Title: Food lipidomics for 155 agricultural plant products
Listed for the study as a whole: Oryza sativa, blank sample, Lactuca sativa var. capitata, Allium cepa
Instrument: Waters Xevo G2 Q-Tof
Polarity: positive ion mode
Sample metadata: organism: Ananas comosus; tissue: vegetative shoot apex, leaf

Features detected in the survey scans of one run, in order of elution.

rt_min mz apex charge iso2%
0.23 365.106 5.7e3 - -
0.24 727.851 1.5e4 - -
0.24 962.533 7.1e3 1 -
0.24 1106.577 2.5e3 - -
0.24 325.112 2.5e3 - -
0.26 203.053 1.1e4 - -
0.26 677.261 4.9e3 - -
0.26 277.069 4.7e3 - -
0.26 381.080 4.1e3 - -
0.26 163.060 3.7e3 - -
0.26 1046.558 2.5e3 - -
0.29 901.218 9.9e3 - -
0.29 145.049 4.1e3 - -
0.29 127.040 3.8e3 - -
0.29 515.155 2.6e3 - -
0.30 885.245 3.5e3 - -
0.31 307.103 2.4e3 - -
0.32 880.287 1.2e4 1 -
0.32 1292.631 5.5e3 1 28
0.32 331.085 4.1e3 - -
0.36 361.091 5.2e3 - -
0.36 713.352 2.4e3 2 -
0.38 405.118 4.1e4 1 -
0.38 453.336 6.5e3 1 -
0.38 345.097 6.1e3 1 -
0.40 734.355 1.0e4 2 -
0.40 662.334 6.5e3 2 -
0.40 638.426 5.2e3 1 -
0.40 217.051 3.0e3 - -
0.45 969.524 5.6e3 - -
0.46 375.107 2.1e4 1 -
0.51 926.506 2.6e3 - -
0.55 719.350 3.9e3 2 -
0.59 968.520 1.1e4 - -
0.59 857.512 2.3e3 1 -
0.61 856.504 4.6e3 - -
0.63 984.521 2.6e3 1 20
0.64 857.506 2.3e3 - -
0.74 898.515 4.0e3 - -
0.75 899.514 2.4e3 - -
0.77 269.200 4.9e3 1 -
0.79 267.186 1.5e4 - -
0.80 268.192 7.3e3 - -
0.91 227.165 3.4e3 1 -
0.93 940.524 2.3e3 1 -
1.08 982.541 3.8e3 - -
1.15 982.535 4.7e3 - -
1.16 983.541 2.8e3 - -
1.29 149.024 6.3e3 1 -
1.50 318.300 3.9e4 1 -
1.58 583.414 2.6e3 - -
1.61 840.508 2.4e3 - -
1.70 520.339 2.7e3 - -
1.71 302.306 2.7e3 - -
1.74 279.232 3.0e3 - -
1.75 618.427 2.7e3 - -
1.75 297.243 2.6e3 - -
1.81 504.322 1.2e4 1 -
1.81 487.296 6.2e3 1 6
1.89 618.424 3.3e3 1 9
1.91 496.338 2.8e3 1 9
1.94 522.357 2.6e3 - -
1.95 747.493 2.6e3 1 -
1.97 725.481 3.2e3 2 -
1.98 353.269 4.0e3 - -
1.98 703.466 3.7e3 2 -
1.99 681.454 4.1e3 2 -
2.00 375.266 2.5e3 - -
2.02 659.442 3.5e3 - -
2.03 619.433 3.4e3 - -
2.03 637.430 2.8e3 1 -
2.03 659.941 2.3e3 - -
2.04 618.428 5.1e3 - -
2.05 615.417 2.3e3 2 -
2.11 609.270 3.2e3 1 17
2.12 606.411 2.9e3 2 -
2.13 584.399 5.2e3 2 -
2.13 619.430 2.9e3 1 5
2.14 562.385 6.0e3 2 -
2.14 564.403 2.7e3 - -
2.16 494.467 1.5e4 1 -
2.16 540.371 6.4e3 2 -
2.16 1062.712 2.5e3 - -
2.17 566.381 2.0e5 1 7
2.17 480.452 2.0e4 1 -
2.17 542.386 5.1e3 2 -
2.19 518.358 8.7e3 2 -
2.19 520.374 7.1e3 - -
2.21 496.483 2.0e4 - -
2.21 498.361 8.9e3 1 -
2.21 496.346 7.2e3 - -
2.21 974.662 5.8e3 1 -
2.21 978.692 4.7e3 - -
2.21 488.335 2.8e3 - -
2.23 482.467 3.9e4 - -
2.23 930.632 9.7e3 - -
2.23 934.663 9.4e3 - -
2.23 476.347 8.5e3 - -
2.23 283.264 3.5e3 - -
2.26 886.607 1.6e4 - -
2.28 315.253 3.2e4 - -
2.28 842.580 1.2e4 1 -
2.28 355.284 3.9e3 - -
2.32 593.275 5.6e4 1 -
2.35 403.305 1.1e4 1 -
2.35 425.286 3.8e3 - -
2.35 783.519 3.0e3 2 -
2.38 715.539 9.9e3 - -
2.38 256.263 7.2e3 1 -
2.38 761.508 4.1e3 2 -
2.38 385.293 3.7e3 - -
2.40 670.508 2.4e4 1 -
2.40 413.361 5.8e3 - -
2.40 739.494 5.4e3 2 -
2.41 695.469 5.7e3 2 -
2.41 717.481 5.2e3 2 -
2.41 618.426 4.9e3 - -
2.41 619.430 4.9e3 - -
2.43 626.482 1.6e4 1 -
2.43 673.455 5.4e3 2 -
2.46 651.443 3.7e3 1 -
2.47 582.456 1.0e4 - -
2.48 629.427 3.0e3 - -
2.49 522.497 5.0e3 1 -
2.49 331.283 3.8e3 - -
2.49 603.432 3.0e3 - -
2.49 313.274 2.5e3 - -
2.51 583.414 1.1e4 1 20
2.51 538.427 6.8e3 1 -
2.51 565.403 3.7e3 - -
2.51 620.428 3.1e3 1 51
2.53 508.483 1.0e4 1 -
2.54 598.412 6.0e3 2 -
2.55 600.415 5.1e4 - -
2.55 576.399 8.2e3 2 -
2.55 524.514 3.0e3 - -
2.56 601.420 3.6e4 1 -
2.56 510.498 1.4e4 1 -
2.56 578.414 4.1e3 2 -
2.57 554.387 1.1e4 2 -
2.57 556.402 5.8e3 2 -
2.59 450.378 2.7e3 - -
2.59 433.350 2.3e3 1 -
2.61 532.373 1.3e4 2 -
2.61 534.388 9.4e3 2 -
2.61 1046.717 5.1e3 - -
2.61 1050.748 3.9e3 1 16
2.61 357.299 2.4e3 1 -
2.62 510.361 1.1e4 2 -
2.62 512.376 1.0e4 2 -
2.62 1002.692 7.1e3 1 -
2.63 501.847 4.8e3 2 -
2.63 786.490 4.1e3 1 -
2.63 1007.721 3.6e3 - -
2.64 490.362 1.2e4 2 -
2.64 958.663 1.2e4 1 -
2.64 962.695 1.1e4 1 -
2.64 488.348 9.4e3 2 -
2.64 479.834 4.5e3 2 -
2.67 918.669 1.8e4 1 -
2.67 914.640 1.5e4 - -
2.67 282.222 9.0e3 - -
2.67 459.837 5.4e3 - -
2.67 457.822 3.5e3 - -
2.67 311.295 2.8e3 - -
2.69 874.644 2.5e4 - -
2.69 871.614 6.1e3 - -
2.74 830.617 2.7e4 1 -
2.74 782.557 1.1e4 - -
2.79 742.564 3.5e4 - -
2.79 284.294 1.1e4 - -
2.79 738.534 6.4e3 - -
2.79 800.497 2.7e3 - -
2.81 441.392 6.3e4 - -
2.81 698.539 2.2e4 - -
2.81 431.336 1.4e4 1 -
2.81 448.359 6.6e3 - -
2.81 413.325 3.6e3 - -
2.86 655.519 6.4e3 - -
2.88 459.404 3.9e3 - -
2.90 610.487 9.6e3 1 -
2.91 589.409 7.5e3 - -
2.92 601.422 3.1e4 1 9
2.93 756.523 7.8e3 1 15
2.93 397.381 2.4e3 1 -
2.94 566.461 6.4e3 1 -
2.95 776.506 3.5e3 1 -
2.96 824.547 6.9e3 1 -
2.97 773.516 4.7e3 1 -
2.97 808.554 4.3e3 1 13
2.97 611.464 3.9e3 - -
2.98 522.434 5.5e3 1 -
2.98 806.539 4.1e3 1 -
2.98 813.513 3.1e3 - -
2.98 789.512 2.5e3 - -
3.00 455.408 6.1e3 - -
3.02 478.407 3.8e3 1 -
3.10 583.412 2.9e3 - -
3.10 603.429 2.6e3 - -
3.12 391.283 4.0e4 1 4
